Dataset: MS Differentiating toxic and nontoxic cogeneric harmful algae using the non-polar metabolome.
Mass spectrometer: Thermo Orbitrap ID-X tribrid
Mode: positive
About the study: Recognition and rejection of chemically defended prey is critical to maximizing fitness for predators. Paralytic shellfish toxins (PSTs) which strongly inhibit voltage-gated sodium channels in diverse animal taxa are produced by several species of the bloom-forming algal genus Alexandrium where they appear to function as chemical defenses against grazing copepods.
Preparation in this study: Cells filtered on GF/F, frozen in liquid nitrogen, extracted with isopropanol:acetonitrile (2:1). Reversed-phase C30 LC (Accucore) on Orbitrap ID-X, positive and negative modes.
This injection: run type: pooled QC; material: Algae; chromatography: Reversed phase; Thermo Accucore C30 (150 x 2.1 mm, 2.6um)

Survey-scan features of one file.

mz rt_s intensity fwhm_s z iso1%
1697.052 462 7.8e5 3 1 105
1615.382 462 7.6e5 2 1 125
788.749 462 7.2e5 7 1 64
872.771 462 5.8e5 2 1 75
1668.416 463 1.5e6 6 - -
1506.404 463 6.5e5 4 - -
1039.888 463 5.6e5 3 - -
1793.460 463 1.4e6 3 1 153
940.797 463 1.0e6 4 - -
1769.458 464 3.1e6 4 1 128
1845.490 464 2.8e6 4 1 133
1717.429 464 1.5e6 6 1 129
752.692 464 9.8e5 5 - -
1874.447 464 7.7e5 5 1 128
1901.466 464 7.6e5 6 - -
960.802 464 7.2e5 4 - -
1028.864 465 4.5e6 4 1 60
1895.506 465 4.1e6 3 1 142
1945.522 465 3.1e6 4 1 142
974.817 465 2.6e6 4 1 73
902.760 465 2.2e6 4 1 77
1024.833 465 2.0e6 5 1 80
1641.397 465 1.8e6 2 1 82
880.739 465 1.7e6 8 - -
1667.413 465 1.4e6 4 - -
896.761 465 1.4e6 6 - -
805.711 465 1.1e6 4 - -
573.488 465 9.8e5 4 - -
824.734 465 9.4e5 3 - -
959.781 465 8.8e5 4 - -
753.695 465 8.6e5 3 - -
1971.537 465 8.1e5 3 - -
1009.796 465 7.0e5 2 - -
1146.848 465 6.8e5 4 1 95
837.774 465 2.0e6 4 1 28
949.726 465 1.6e6 6 1 72
1022.817 465 1.5e6 4 - -
1692.416 465 1.1e6 3 - -
623.503 465 1.1e6 3 - -
745.632 465 1.0e6 4 - -
957.774 465 9.9e5 5 - -
1973.544 465 6.1e5 4 - -
824.771 466 3.0e6 4 1 59
836.771 466 2.4e6 4 - -
947.790 466 1.8e6 6 - -
173.448 466 1.6e6 6 - -
1021.797 466 1.3e6 3 - -
956.771 466 8.9e5 5 - -
279.159 466 6.7e5 20 - -
941.800 466 6.0e5 4 - -
495.441 466 5.6e5 5 - -
1134.870 466 3.3e6 7 1 60
999.741 466 2.5e6 6 1 73
964.833 466 1.8e6 4 1 60
1050.848 466 9.3e5 3 1 99
894.812 466 6.9e5 4 - -
1010.817 466 6.4e5 5 - -
850.786 467 1.6e6 5 1 66
881.743 467 1.3e6 7 - -
986.817 467 1.2e6 5 1 58
1924.462 467 7.7e5 4 1 167
909.766 467 7.6e5 3 - -
989.700 467 6.7e5 5 1 88
1825.434 467 8.8e5 7 1 84
672.596 467 8.6e5 3 1 36
1446.077 467 7.1e5 3 1 102
1472.093 468 4.6e6 4 1 104
896.770 468 1.8e6 3 - -
1744.448 468 1.5e6 3 - -
1438.443 468 5.4e5 3 1 96
1498.109 468 1.3e6 5 1 102
1694.431 468 1.2e6 5 - -
1642.507 468 7.6e5 3 1 124
1618.401 468 7.4e5 3 1 82
1749.402 468 5.4e5 2 - -
876.801 469 4.7e6 5 1 68
926.817 469 3.6e6 5 1 77
1599.440 469 1.4e6 4 1 132
1644.416 469 1.1e6 6 - -
1623.038 469 5.6e5 4 1 77
1725.403 469 5.3e5 3 - -
847.679 469 3.8e6 3 1 58
797.663 469 3.6e6 4 1 54
804.708 469 1.6e6 4 - -
1104.896 469 8.8e5 3 1 66
1649.372 469 7.0e5 3 - -
820.739 470 1.5e6 3 1 69
1025.757 470 1.2e6 3 1 66
1090.880 470 1.2e6 3 1 82
875.701 470 8.6e5 5 - -
1617.397 470 7.5e5 4 - -
928.776 471 2.2e6 3 1 48
1160.885 471 1.7e6 7 1 74
1137.889 471 1.4e6 8 - -
1046.818 471 1.0e6 3 1 61
904.775 471 4.0e6 3 1 59
478.389 471 3.8e6 7 - -
946.786 471 2.0e6 3 1 91
492.405 471 1.8e6 7 1 35
856.739 471 1.6e6 10 1 60
925.726 471 1.2e6 3 1 59
1586.161 471 7.3e5 3 1 86
1487.200 471 5.4e5 4 1 77
932.770 472 2.2e6 4 1 73
1148.864 472 2.1e6 3 1 106
975.741 472 2.1e6 2 1 62
880.718 472 1.7e6 4 1 48
990.849 472 1.5e6 4 1 77
866.781 472 1.4e6 3 1 60
1004.864 472 1.2e6 3 - -
1461.185 472 6.2e5 2 1 113
906.755 472 2.9e6 4 1 62
1040.864 472 2.2e6 4 1 67
892.797 472 1.3e6 4 1 71
1136.885 473 1.8e6 8 - -
900.801 473 1.3e6 4 1 60
1072.833 473 1.1e6 5 1 67
876.765 473 9.7e5 3 1 76
1651.387 473 7.9e5 2 - -
1624.368 473 5.3e5 2 1 124
849.694 473 3.9e6 4 1 53
873.774 473 1.5e6 3 - -
874.786 473 1.3e6 6 1 63
1776.431 473 1.2e6 7 - -
1645.428 474 4.0e6 4 - -
1700.399 474 1.7e6 6 1 113
1643.413 474 1.3e6 5 - -
1848.509 474 1.0e6 5 - -
1822.495 474 6.7e5 2 1 83
573.488 474 5.3e5 3 - -
1619.413 474 3.3e6 3 1 129
1674.384 474 1.3e6 5 1 84
936.801 474 1.1e6 4 1 63
935.781 474 8.4e5 5 1 80
915.684 474 6.9e5 7 - -
950.817 475 2.9e6 4 1 53
549.488 475 1.7e6 4 1 38
173.449 475 1.6e6 7 - -
1777.434 475 1.5e6 7 - -
1693.429 475 1.4e6 3 1 111
926.781 475 1.2e6 6 - -
860.771 475 9.9e5 4 - -
825.685 475 9.6e5 6 - -
875.701 475 8.8e5 6 - -
1486.108 475 8.3e5 6 1 97
1112.885 475 6.3e5 9 - -
908.766 475 5.7e5 9 - -
1750.415 476 2.2e6 4 1 118
173.448 476 2.0e6 2 - -
523.472 476 1.6e6 4 1 31
1644.417 476 1.2e6 4 - -
1725.473 476 8.8e5 4 - -
910.786 476 7.8e5 6 - -
545.456 476 7.5e5 3 - -
909.765 476 7.3e5 4 - -
1851.297 476 5.7e5 5 - -
1724.400 476 1.3e6 4 1 119
1501.216 476 1.1e6 4 1 132
830.724 476 9.8e5 5 1 58
595.472 476 9.3e5 4 - -
1676.393 477 8.7e5 6 - -
1513.462 477 8.6e5 3 1 101
764.749 477 2.1e6 4 1 57
780.708 477 1.6e6 6 1 60
1673.450 477 1.5e6 6 1 117
536.438 477 1.4e6 4 - -
754.692 477 1.1e6 4 - -
877.870 477 1.1e6 4 - -
1778.438 477 1.0e6 8 - -
1475.200 477 9.1e5 4 1 144
906.782 477 7.4e5 3 - -
1113.889 477 7.2e5 3 - -
1719.525 477 6.4e5 3 - -
930.791 478 4.6e6 4 1 66
1174.880 478 2.3e6 4 1 82
1797.491 478 2.1e6 4 1 149
790.765 478 2.0e6 4 1 48
1802.447 478 8.1e5 3 1 113
889.668 478 6.3e5 4 - -
1678.454 478 5.7e5 4 - -
949.795 478 1.3e6 4 - -
891.886 478 8.8e5 4 - -
865.871 478 8.3e5 3 1 57
1016.864 479 2.8e6 4 1 70
766.650 479 1.7e6 4 1 51
851.854 479 9.0e5 4 - -
1098.848 479 6.9e5 5 1 71
1828.462 479 5.7e5 4 - -
478.389 479 4.4e6 7 - -
492.405 479 2.2e6 7 - -
951.741 479 1.6e6 4 1 71
1030.880 479 1.4e6 4 1 88
1823.505 479 1.3e6 5 1 138
1162.901 480 2.2e6 7 1 70
1040.864 480 1.3e6 4 1 64
975.741 480 1.2e6 4 1 85
932.770 480 8.8e5 7 1 65
1054.880 480 8.0e5 4 1 80
976.833 480 7.4e5 4 - -
941.700 480 6.4e5 4 1 49
